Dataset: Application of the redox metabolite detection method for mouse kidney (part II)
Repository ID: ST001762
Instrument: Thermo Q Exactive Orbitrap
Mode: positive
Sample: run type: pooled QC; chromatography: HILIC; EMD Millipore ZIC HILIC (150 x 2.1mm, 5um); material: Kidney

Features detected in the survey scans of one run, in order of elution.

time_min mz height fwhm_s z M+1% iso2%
6.58 112.050 1.1e5 21 - - -
6.58 266.074 8.0e4 19 - - -
6.58 285.200 7.9e4 78 - - -
6.58 260.053 7.9e4 24 - - -
6.58 275.159 6.3e4 18 - - -
6.58 199.063 6.1e4 20 - - -
6.58 195.061 5.5e4 25 - - -
6.58 322.187 4.6e4 21 - - -
6.58 200.128 4.4e4 36 - - -
6.58 212.212 3.9e4 18 - - -
6.58 217.068 3.8e4 22 - - -
6.60 178.035 5.6e4 97 - - -
6.60 196.980 4.8e4 40 - - -
6.60 226.159 4.3e4 78 - - -
6.60 248.113 4.2e4 66 - - -
6.60 115.095 4.1e4 40 - - -
6.60 168.138 3.8e4 27 - - -
6.60 407.999 3.6e4 13 - - -
6.60 100.039 2.9e4 13 - - -
6.63 174.998 1.4e5 25 - - -
6.63 159.076 9.6e4 24 - - -
6.63 170.165 7.8e4 79 - - -
6.63 141.066 6.1e4 29 - - -
6.63 147.080 3.2e4 78 - - -
6.65 318.166 6.9e4 18 - - -
6.65 340.972 4.9e4 21 - - -
6.65 332.005 3.1e4 12 - - -
6.68 214.191 7.1e4 60 - - -
6.68 165.091 4.5e4 19 - - -
6.68 186.112 3.8e4 27 - - -
6.68 189.148 3.8e4 46 - - -
6.68 245.161 3.6e4 15 - - -
6.68 457.158 3.3e4 15 - - -
6.68 324.217 3.0e4 19 - - -
6.70 229.154 1.0e5 21 - - -
6.70 245.082 5.3e4 15 - - -
6.70 156.077 3.8e4 13 - - -
6.70 101.107 3.5e4 21 - - -
6.70 478.389 3.2e4 7 - - -
6.73 399.250 3.0e5 54 1 21 -
6.73 187.108 8.6e4 19 - - -
6.73 180.102 4.5e4 70 - - -
6.73 476.198 3.8e4 37 - - -
6.73 221.153 3.4e4 22 - - -
6.73 332.279 3.3e4 16 - - -
6.75 175.023 2.7e5 18 - - -
6.75 194.048 2.5e5 36 - - -
6.75 267.058 1.1e5 21 - - -
6.75 246.094 4.6e4 15 - - -
6.75 280.162 4.2e4 85 - - -
6.75 292.175 3.5e4 12 - - -
6.75 182.048 3.5e4 10 - - -
6.75 400.305 2.7e4 19 - - -
6.78 197.004 1.1e5 21 - - -
6.80 301.150 1.3e5 16 - - -
6.80 224.113 9.3e4 43 - - -
6.80 187.058 8.6e4 22 - - -
6.80 158.165 3.6e4 18 - - -
6.80 190.997 3.5e4 10 - - -
6.83 282.119 2.4e5 22 - - -
6.83 188.128 1.6e5 24 - - -
6.83 153.041 1.5e5 22 - - -
6.83 204.134 1.4e5 21 - - -
6.83 198.098 4.9e4 19 - - -
6.83 218.986 4.2e4 21 - - -
6.83 220.118 3.7e4 19 - - -
6.83 358.200 3.4e4 22 - - -
6.83 758.221 2.9e4 12 - - -
6.85 148.097 2.0e5 22 - - -
6.85 266.914 3.6e4 21 - - -
6.85 190.012 3.4e4 13 - - -
6.85 193.122 3.2e4 21 - - -
6.88 471.105 3.4e4 25 - - -
6.88 252.123 2.8e4 15 - - -
6.90 176.992 9.3e4 19 - - -
6.90 158.045 4.5e4 16 - - -
6.90 163.112 3.1e4 31 - - -
6.90 283.125 2.9e4 21 - - -
6.93 127.050 2.2e5 19 - - -
6.93 322.910 1.1e5 102 - - -
6.93 234.917 8.8e4 96 - - -
6.93 217.118 4.6e4 36 - - -
6.93 244.111 3.8e4 13 - - -
6.93 539.163 3.0e4 11 - - -
6.95 160.097 1.3e5 19 - - -
6.95 198.974 1.3e5 19 - - -
6.95 173.056 5.3e4 24 - - -
6.95 302.160 5.2e4 22 - - -
6.95 198.124 4.9e4 21 - - -
6.95 233.174 4.6e4 90 - - -
6.95 126.055 3.9e4 48 - - -
6.95 318.154 3.4e4 23 - - -
6.95 309.227 3.0e4 12 - - -
6.95 283.165 2.9e4 18 - - -
6.95 260.149 2.7e4 15 - - -
6.98 257.074 3.1e5 21 - - -
6.98 280.150 1.4e5 17 - - -
6.98 175.071 1.2e5 15 - - -
6.98 144.927 1.1e5 106 - - -
6.98 170.084 1.1e5 12 - - -
